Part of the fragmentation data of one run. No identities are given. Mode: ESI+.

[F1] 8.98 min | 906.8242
906.8248,13
904.8137,10
770.8473,26
766.8304,9
702.8611,16
635.8763,12
634.8782,13
566.8882,16
499.9500,9
498.9051,12
494.5687,10
430.9124,18
362.9257,17
308.8931,9
294.9375,14
292.9912,11
226.9507,100
158.9645,18

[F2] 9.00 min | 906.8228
903.8002,11
871.9988,10
839.0328,10
771.0344,10
738.8433,9
711.6075,8
704.0398,9
703.0312,24
635.0325,34
567.0331,13
499.0145,26
431.0181,22
407.1169,8
365.0169,9
363.0120,42
227.0047,100
159.0066,17
119.1350,8

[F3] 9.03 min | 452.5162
450.3580,77
425.5045,70
372.2659,85
363.0183,68
343.2437,77
261.0838,68
235.2201,100
230.9504,74
227.0000,100
216.9691,98
184.9293,58
181.0383,96

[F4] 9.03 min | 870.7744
868.7758,12
867.7962,10
834.4783,9
832.4729,8
830.4802,13
635.0394,14
567.0243,15
499.0168,14
432.0210,9
431.0152,23
420.9141,7
380.3982,8
363.0125,11
320.9367,7
264.1936,7
227.0050,100
159.0034,8
149.1700,7

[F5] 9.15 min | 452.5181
452.5150,100
450.1979,6
369.1866,4
357.6939,5
348.9659,5
326.1906,6
282.9791,5
259.0273,5
256.2990,6
252.8756,5
228.9507,12
226.9454,4
188.9844,5
184.8863,5
180.9937,6
178.9804,5

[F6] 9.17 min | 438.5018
438.5037,100
435.2289,2
395.9635,2
377.3824,1
372.8069,1
371.1656,2
360.2406,1
352.8970,1
299.0830,2
270.9767,2
242.2819,3
226.9521,1
214.2517,3
214.2171,4
207.9510,1
182.1879,2
158.9700,2
101.0041,2

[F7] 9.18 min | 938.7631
935.9172,11
935.6159,13
885.7534,11
856.7681,10
807.5460,11
775.7786,12
634.8824,31
522.6030,10
504.2469,10
503.2368,13
498.8951,15
430.9001,17
390.8592,10
362.9273,32
312.2952,12
294.9350,14
226.9507,100
158.9607,25

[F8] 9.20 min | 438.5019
438.5053,100
433.8207,1
379.1690,2
375.1684,1
371.1576,1
359.8423,2
343.0824,1
333.1428,1
321.8569,1
315.1771,1
260.9617,2
251.0834,1
243.2829,2
242.2741,2
226.9513,2
186.8852,1
175.0313,1

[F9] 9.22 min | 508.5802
508.5812,100
506.5632,13
505.5140,3
478.7575,3
453.7837,3
450.8859,3
447.9029,4
442.3035,3
441.3061,3
441.1469,3
435.3096,3
379.9324,3
375.9007,2
371.1578,3
362.1675,3
244.8369,2
226.9506,8
216.9210,3

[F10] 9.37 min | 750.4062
750.4050,4
747.8490,4
746.8346,4
713.3799,4
712.3788,23
711.3760,52
710.3797,48
709.3743,100
695.3406,4
694.3439,7
693.3505,6
679.7529,3
517.2860,3
494.5528,7
430.9338,4
226.9501,12
163.1240,3
158.9617,5

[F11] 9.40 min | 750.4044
748.8508,5
713.3707,14
712.3758,23
711.4666,8
711.3716,79
710.3721,38
709.3687,100
696.3330,5
693.3392,9
653.3038,7
515.4047,9
514.4075,5
430.9120,5
270.9702,6
236.1479,4
227.9501,7
226.9455,19
138.1195,5

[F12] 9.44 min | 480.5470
480.5496,100
442.2977,4
441.3013,5
441.1118,4
439.1328,3
416.2573,3
326.3394,3
310.3253,4
284.3076,4
258.2634,3
256.2657,5
243.9399,3
242.2893,3
226.9534,3
210.9814,4
172.1775,3
158.9625,3
136.1262,4

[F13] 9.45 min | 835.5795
835.5826,11
833.6180,7
770.8427,8
703.8661,10
702.8621,27
635.8640,8
634.8716,13
633.4673,6
566.8873,28
498.9041,8
430.9129,21
377.2395,6
362.9246,20
324.1462,6
226.9498,100
203.1118,6
158.9642,15
132.9841,6

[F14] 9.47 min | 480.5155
480.5146,100
477.2504,5
464.5043,5
441.2917,9
441.1332,6
439.1301,12
382.4015,4
381.1804,4
342.8920,5
311.1877,5
289.1161,5
275.9163,5
256.2631,7
252.8730,5
229.2328,5
226.9534,7
175.9529,9
135.0539,4

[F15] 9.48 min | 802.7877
800.7831,12
799.6709,9
744.7017,9
713.5647,17
635.8738,11
499.8952,16
498.8989,12
466.5355,10
440.8183,11
430.9146,37
363.9326,10
362.9253,25
325.0276,9
294.9332,10
242.9209,9
228.9572,11
226.9492,100
158.9607,23

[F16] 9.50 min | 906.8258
904.7906,16
904.7701,12
903.9297,11
903.7866,21
771.0381,11
703.0331,22
635.0334,27
591.3871,10
567.0204,12
521.3826,12
499.0220,31
494.6812,16
431.0221,25
363.0122,26
295.0078,33
227.0049,100
201.0016,11
158.9998,15

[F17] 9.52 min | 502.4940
500.6880,26
494.7843,26
494.0186,28
437.3288,25
434.9959,45
431.0061,25
367.2614,34
364.0159,27
334.1388,26
320.9401,30
295.0048,34
252.9348,27
230.9833,43
229.0076,28
228.0119,28
227.0048,100
185.9297,29
159.0040,29

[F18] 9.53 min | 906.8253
903.7769,8
886.7710,13
772.0494,7
771.0402,21
703.0309,16
635.0333,36
568.0339,8
567.0286,16
566.9547,7
499.0172,9
494.6809,9
431.0161,12
421.0103,8
363.0137,24
295.0104,11
228.0107,9
227.0067,100
158.9994,41

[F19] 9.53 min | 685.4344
683.8156,100
653.7364,45
645.2740,48
639.6138,49
636.0193,59
615.7073,51
579.9438,54
552.4645,45
494.6958,61
363.0279,45
320.9506,49
298.3476,48
229.0076,60
227.0055,85
221.1360,59
215.1153,55
207.1444,46
160.0019,55

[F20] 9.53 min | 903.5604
886.7692,9
885.7651,17
825.7276,10
771.0413,21
703.0314,13
635.0267,20
567.0194,31
499.0236,12
495.1386,8
462.3304,9
431.0171,20
363.0120,29
289.2178,9
271.0430,8
228.0086,14
227.0065,100
216.9721,10
159.0038,23

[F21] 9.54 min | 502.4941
500.4922,32
495.9756,33
469.0007,45
388.9507,25
369.2550,33
368.8687,32
365.0138,33
364.0160,35
363.0106,54
252.9424,35
230.9817,41
228.0090,100
227.0356,33
227.0074,95
184.9370,32
161.0054,43

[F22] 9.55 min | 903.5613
885.7700,20
839.0424,23
826.7282,10
825.7222,11
772.0340,12
771.0315,52
704.0286,11
703.0489,32
635.0328,22
567.0233,24
499.0198,26
431.0179,27
363.0122,35
295.0150,10
228.0101,15
227.0075,100
178.1442,10
159.0006,15

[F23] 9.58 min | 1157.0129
1122.7814,4
1077.3036,5
951.9025,4
883.3056,4
839.2454,4
703.7524,4
703.7154,4
685.7697,7
499.1415,10
496.8079,13
495.8055,44
494.8013,100
431.1286,5
405.1252,4
363.0975,7
245.0404,5
227.0591,11
159.0385,8

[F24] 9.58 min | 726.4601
688.7758,3
687.7687,11
686.7670,47
685.7640,100

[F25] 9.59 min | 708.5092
705.9146,9
705.8179,12
704.9263,10
664.7731,41
663.7774,56
607.6810,31
607.6295,8
553.6160,10
552.5961,37
551.5934,44
497.5082,11
496.5058,66
495.5021,100
440.4199,13
439.4120,27
383.3234,12
236.2642,10
159.0372,8

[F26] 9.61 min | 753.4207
751.8359,6
712.7187,4
711.7253,15
710.7234,11
710.6039,4
710.4288,4
709.7228,21
704.3134,5
687.7673,12
686.7661,58
685.7623,100
583.1195,4
514.6684,8
353.2835,4
307.3496,5
275.2527,4
227.0594,9
159.0421,6

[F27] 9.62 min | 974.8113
839.2371,23
771.2213,30
703.1996,37
685.7572,12
635.1886,12
567.1509,11
516.1251,12
495.8039,22
494.8002,34
433.1301,15
431.1225,27
363.1007,46
309.2810,22
295.0793,37
227.0582,100
222.1010,11
159.0347,10
140.1745,10

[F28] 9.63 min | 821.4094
687.7682,16
686.7661,43
685.7638,100
685.5093,8
495.5230,5
494.6619,5
431.1435,8
380.0979,6
231.0303,6
228.0684,8
227.0599,7
201.0527,5
191.2061,5
161.1808,15
160.1882,5
159.1644,6
159.0465,6
158.1714,9

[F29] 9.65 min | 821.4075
817.9503,9
745.1947,7
688.7618,8
687.7703,8
686.7665,56
685.7584,100
499.1353,7
488.5648,8
448.1151,6
431.1257,6
393.6801,7
229.0610,8
227.0599,22
163.2102,8
161.1826,9
160.2054,7
159.0400,16
157.1559,8

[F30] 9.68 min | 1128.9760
1016.8303,9
978.2135,9
975.2768,17
747.0629,11
713.9044,9
567.1598,11
468.7589,18
467.7609,70
466.7615,100
453.4001,9
431.1115,9
412.0533,11
363.1021,11
340.9739,8
328.0307,9
228.0717,8
227.0588,19
159.0356,11

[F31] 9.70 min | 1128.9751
992.2862,7
975.2911,6
966.2568,8
796.1758,6
771.2145,9
636.2015,6
607.8132,7
561.7127,7
468.7647,14
467.7607,57
467.6570,8
466.7581,100
465.0904,7
464.7727,8
464.7314,7
431.1201,12
363.1002,14
227.0590,12

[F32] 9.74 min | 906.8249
905.0061,68
903.9932,81
772.2302,18
771.2190,21
703.2021,19
635.6008,25
635.1849,31
606.5787,26
521.4948,20
520.4969,41
519.4917,24
493.4889,24
492.4929,38
460.4454,20
431.1214,26
363.1006,46
295.0790,18
227.0610,100

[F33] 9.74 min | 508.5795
508.5720,47
506.8118,65
506.7660,69
505.5569,63
494.2433,50
469.6572,45
463.7308,47
452.0925,47
451.7159,45
442.5139,50
440.0173,46
439.2785,46
431.2831,55
431.1136,49
380.1149,67
307.0222,49
227.0618,100
184.9793,45

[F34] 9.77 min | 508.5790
506.8114,99
506.7819,60
505.7572,53
505.5624,46
492.7758,46
467.7177,35
466.7324,100
441.5137,83
439.3705,62
309.1021,52
230.2301,48
227.0586,54
217.0370,65
107.1337,66
65.0057,49

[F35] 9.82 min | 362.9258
361.3348,3
360.3379,4
359.0035,3
342.3057,3
324.2862,3
324.1966,3
296.2264,3
263.2284,3
228.0154,3
227.0061,100
220.0893,3
192.9817,3
177.0143,3
166.1197,3
161.0055,3
160.0119,3
159.0027,65
91.0001,3

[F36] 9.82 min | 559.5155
559.5154,100
557.5569,30
557.5099,19
557.0494,27
520.7118,18
517.1477,23
491.1908,26
435.0030,27
354.9831,19
351.3053,21
280.3398,17
252.9288,21
228.0145,20
227.0237,18
227.0009,44
221.1981,20
159.0013,20
64.0627,21

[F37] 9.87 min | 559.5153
559.5142,100
557.6360,47
517.1187,21
499.0064,21
484.9270,22
474.2385,27
459.4525,21
431.0250,24
422.9959,23
354.9734,32
352.9814,37
350.3651,21
305.9514,26
295.0091,22
230.9719,20
227.0360,27
227.0053,73
216.9641,35

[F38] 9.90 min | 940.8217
906.8633,11
906.8082,14
802.7839,14
770.8436,26
702.8707,11
634.8726,17
603.4975,11
526.5544,11
522.5931,12
508.8704,10
498.9056,16
466.5279,25
446.9910,10
430.9785,10
430.9077,37
362.9254,49
354.9933,12
226.9508,100

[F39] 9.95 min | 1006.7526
1004.7377,9
907.3265,12
838.8384,9
702.8683,14
651.7938,9
634.8694,20
566.8966,8
502.5267,8
498.8972,13
488.8302,13
430.9099,21
362.9318,20
305.8580,7
294.9451,16
226.9509,100
198.9781,8
169.8120,8
158.9627,15

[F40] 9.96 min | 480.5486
480.5498,100
478.5440,12
478.3391,5
478.3086,5
458.9554,5
441.3023,6
440.1457,9
371.1536,5
354.8076,5
298.8258,5
256.2704,7
243.9451,5
226.9536,9
226.2170,5
194.1258,5
173.1245,5
158.9680,5
105.0426,5

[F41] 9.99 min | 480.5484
480.5471,100
478.9510,6
478.7332,7
478.5283,10
478.4110,6
478.2510,6
478.2108,6
477.3937,6
441.2933,11
441.1237,11
439.1300,11
276.9357,8
259.0633,6
256.9565,6
229.2707,6
228.2760,13
162.9417,11
90.9804,6

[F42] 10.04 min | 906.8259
904.5698,13
903.5682,41
770.8536,37
702.8687,30
634.8839,40
566.8932,20
521.2552,18
520.2538,19
519.2396,15
498.9002,12
496.5703,12
494.5675,19
492.2477,11
430.9152,32
362.9305,26
294.9424,12
226.9532,100
158.9665,17

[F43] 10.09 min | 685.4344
685.4377,100
683.6410,6
681.4532,3
634.8877,4
608.4048,4
601.1851,4
560.7217,3
533.0577,4
443.4613,4
362.9335,3
320.8660,4
311.2911,3
242.9252,4
238.2544,4
226.9518,10
149.0425,3
133.9801,3
55.8997,3

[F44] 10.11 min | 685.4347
685.4363,100
683.4506,4
681.4748,3
670.5455,3
585.9022,4
430.3409,3
390.3024,3
363.9386,4
362.9260,3
360.2510,5
277.1763,3
270.9746,3
253.1690,4
242.9317,4
236.1591,4
234.1801,4
226.9533,5
158.9657,5

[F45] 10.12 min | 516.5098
516.5127,100
514.5088,8
513.3916,9
475.4884,10
473.4334,8
447.9089,8
430.4442,10
379.9164,7
362.9294,8
245.0894,8
243.9380,8
242.9243,10
228.9556,8
226.9565,8
187.1463,8
158.9612,9

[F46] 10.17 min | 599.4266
597.4441,15
597.3836,11
596.6219,14
596.3801,9
566.8889,12
430.9170,18
362.9230,30
333.9703,11
303.8593,9
284.2711,11
274.1480,10
271.8986,10
242.9310,10
232.1410,10
227.9536,9
226.9502,100
158.9627,10
116.9937,12

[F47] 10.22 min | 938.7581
936.7560,9
905.3106,9
806.7918,9
773.8447,9
771.0364,20
703.0218,35
636.0437,9
635.0276,25
602.4332,10
522.7238,9
499.0333,13
431.0114,27
426.4972,10
426.2383,10
363.0125,36
235.2071,8
227.0046,100
158.9991,16

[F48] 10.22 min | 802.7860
800.8475,10
800.7759,12
776.7046,9
623.4062,9
567.0291,20
499.0193,17
431.0155,44
420.9575,9
363.0104,29
360.8433,10
343.0323,11
335.2975,10
228.0005,14
227.0042,100
195.0400,13
159.0003,16
138.1350,9
111.1387,9

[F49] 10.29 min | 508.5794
508.5795,100
506.5631,18
506.5320,3
464.1921,3
430.9231,4
410.4263,4
380.9091,3
371.2215,4
276.9493,4
271.1406,3
267.2091,4
260.8832,4
256.3000,3
242.9368,4
226.9504,7
158.9650,7
130.1555,4
99.1009,3

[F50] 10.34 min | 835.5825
833.8928,8
770.9501,12
767.5361,7
735.5710,8
702.9420,30
695.4746,8
635.9420,9
634.9448,22
566.9549,23
498.9612,19
432.3013,7
430.9647,38
362.9665,34
300.9277,7
231.1610,9
227.9782,11
226.9778,100
158.9826,11

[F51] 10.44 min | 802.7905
800.6378,13
799.6378,14
770.8495,11
713.5372,13
702.8555,12
664.5615,12
634.8770,11
566.8859,14
498.8970,45
464.7586,11
433.2428,12
430.9083,18
364.9256,14
362.9197,25
294.9406,13
226.9482,100
222.2743,11
158.9617,25

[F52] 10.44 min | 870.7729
868.6948,14
867.7170,12
813.6364,12
702.8506,18
687.5375,11
664.8078,11
634.8737,16
566.8829,26
542.7310,12
499.9034,14
498.9009,20
430.9074,27
362.9189,26
227.9523,12
226.9506,100
223.0910,12
194.0930,10
158.9619,15

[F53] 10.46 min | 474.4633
474.4584,100
472.4850,29
472.1021,18
471.3241,16
471.0950,13
458.4684,7
446.9585,8
422.7965,8
321.2331,8
288.0695,7
288.0323,9
256.3074,8
235.1253,8
226.9484,7
184.8881,12
172.1123,12
135.0196,8
132.9829,8

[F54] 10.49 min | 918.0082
914.9752,9
643.1172,7
603.4307,7
566.2624,8
503.2442,10
498.9081,11
467.5371,35
466.5316,100
431.9181,8
430.9037,10
365.2752,6
343.2432,6
281.1921,7
249.1653,7
243.9382,10
229.0091,7
226.9512,18
158.9593,7

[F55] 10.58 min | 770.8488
767.4585,6
709.4189,6
702.8621,6
687.6262,7
634.8730,11
569.0257,7
566.8843,24
498.9051,23
430.9157,29
363.9295,6
362.9249,32
347.1585,6
294.9297,9
228.9614,6
226.9525,100
195.0008,6
158.9620,34
90.9747,9

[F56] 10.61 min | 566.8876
564.6860,8
532.9329,9
529.0893,9
520.6470,13
499.0455,8
481.3656,7
432.9728,11
431.9707,9
430.9664,42
362.9701,100
313.2504,7
297.9916,7
294.9757,27
282.3448,8
256.2996,7
227.9764,8
226.9804,83
158.9837,61

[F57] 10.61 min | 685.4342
683.5836,55
627.6418,52
604.7565,43
522.6808,44
511.8615,42
473.3422,47
447.9518,44
430.9703,55
362.9582,62
320.8968,45
315.2777,44
297.8576,43
272.9993,42
234.8388,44
226.9778,100
200.9751,46
184.9151,44
158.9794,73

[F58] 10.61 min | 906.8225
904.6756,28
903.6721,34
770.9446,24
662.3939,28
661.3777,29
634.9498,22
601.3525,9
576.3437,15
575.3353,32
566.9559,12
520.3103,10
515.3085,9
498.9620,9
473.2887,9
430.9683,18
362.9738,27
226.9793,100
158.9846,8

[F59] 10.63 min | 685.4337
683.7639,44
681.7256,45
664.5695,51
641.5323,44
603.6649,40
573.7139,47
502.9869,49
474.4879,45
420.9445,40
397.4047,44
375.0271,49
264.9890,43
234.2372,61
228.0335,45
228.0125,40
227.0043,100
159.0023,93
69.9710,40

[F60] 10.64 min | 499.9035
497.6942,15
496.6927,22
451.3453,6
431.0119,8
365.1553,6
364.0112,5
363.1648,5
363.0088,35
347.2702,7
295.0046,17
272.0606,5
228.0089,11
227.0041,100
184.9319,6
159.9997,5
159.0014,15
119.9809,6
90.9962,5

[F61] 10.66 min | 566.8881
564.7830,11
534.0085,9
522.7751,8
520.7541,8
499.0649,8
465.6802,8
457.4008,8
431.0519,63
366.0505,8
365.0482,8
364.0476,19
363.0423,68
311.3337,7
295.0327,21
293.0065,8
227.0244,100
179.0331,8
159.0136,61

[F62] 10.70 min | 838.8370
836.7922,14
835.7880,16
771.0461,14
704.0425,11
703.0356,53
636.0316,7
635.0328,30
569.0369,9
568.0260,10
567.0298,76
499.0222,18
432.0183,6
431.0204,50
364.0154,6
363.0155,20
261.1974,6
227.0056,100
159.0042,12

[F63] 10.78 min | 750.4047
747.2017,3
713.7361,7
712.7268,26
711.7239,68
710.7276,62
709.7229,100
696.6872,3
695.6802,3
694.6844,2
693.6845,3
685.7712,3
655.6357,3
389.1291,2
367.0818,3
363.1026,2
227.0585,7
160.0400,2

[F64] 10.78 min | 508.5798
506.7948,65
505.8138,36
505.7529,46
491.6788,35
464.7336,33
441.4942,35
439.3511,32
433.3272,34
431.1212,42
373.1484,52
337.0924,39
310.0437,43
307.0887,39
307.0453,37
305.3260,55
255.0670,33
159.0442,100

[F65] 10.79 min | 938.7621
936.2537,15
935.9833,11
875.0865,14
803.1785,16
774.2133,12
771.2281,20
736.0964,11
635.1810,29
567.1777,18
471.3318,12
468.7249,13
431.1207,28
425.1237,11
363.1002,20
321.0127,12
252.9955,12
227.0619,100
159.0401,41

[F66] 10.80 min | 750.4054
713.7343,4
712.7252,20
711.7242,56
710.7278,48
709.7236,100
695.6794,3
694.6903,2
693.6813,5
227.0598,2

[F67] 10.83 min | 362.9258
361.4084,6
361.3795,8
360.4319,7
295.0726,13
251.0054,7
228.0637,7
227.0626,94
226.8342,9
159.0408,100

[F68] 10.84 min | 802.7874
801.0731,12
801.0273,12
800.0552,10
799.1015,11
736.0364,9
735.0204,16
709.7248,14
623.8607,9
587.8389,10
567.1730,13
500.1463,18
499.1424,40
431.1223,27
428.1021,10
363.1039,33
227.0628,100
205.1905,10
159.0385,14

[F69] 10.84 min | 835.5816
771.2205,5
703.2016,22
635.1846,11
573.4239,5
568.1505,5
567.1632,37
515.1470,5
501.1636,4
499.5788,4
499.1428,16
447.5290,5
431.4630,5
431.1271,21
363.1028,10
227.0613,100
177.2028,4
159.0427,10
108.0382,5

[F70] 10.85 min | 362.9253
361.4177,4
360.4249,7
295.2339,5
229.0603,4
228.0659,9
227.0619,81
225.2169,5
177.0601,5
160.0379,5
159.0414,100
148.1827,6
71.0050,6

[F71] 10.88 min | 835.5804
771.0717,12
771.0320,13
703.0298,29
635.0243,29
567.0258,26
564.0100,6
499.0229,15
431.0212,35
388.9577,7
364.2901,7
363.0164,54
295.0165,10
259.0755,8
229.0075,14
227.0068,100
226.2834,8
160.0018,7
159.0027,18

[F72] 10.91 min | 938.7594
838.8555,15
770.8489,20
635.8801,14
634.8812,32
566.8976,9
562.4587,10
549.2682,10
537.2441,9
523.5949,11
498.9058,16
430.9136,11
362.9312,21
294.9890,11
269.1760,10
227.9589,10
226.9532,100
216.1013,11
158.9636,17

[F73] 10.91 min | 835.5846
835.5875,12
770.8591,9
751.5884,8
703.8619,8
702.8648,38
634.8723,21
566.8886,35
498.8976,16
431.9257,8
430.9139,34
388.8846,7
364.2011,8
362.9269,13
306.2487,7
294.9403,21
226.9535,100
174.1372,10
158.9600,22

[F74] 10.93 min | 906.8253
904.7218,10
904.5580,12
903.5671,41
770.8535,20
702.8678,13
634.8771,24
575.2641,12
566.8875,18
548.2825,14
519.2358,11
498.9013,16
494.5845,10
430.9147,11
363.9381,11
362.9244,35
294.9397,11
226.9520,100
158.9667,18

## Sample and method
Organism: Cyanobacteria
Instrument: maXis
Preparation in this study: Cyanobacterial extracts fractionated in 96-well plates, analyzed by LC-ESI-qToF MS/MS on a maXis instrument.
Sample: method: LC-ESI-qToF MS/MS, maXis
Title: Cyanobacteria
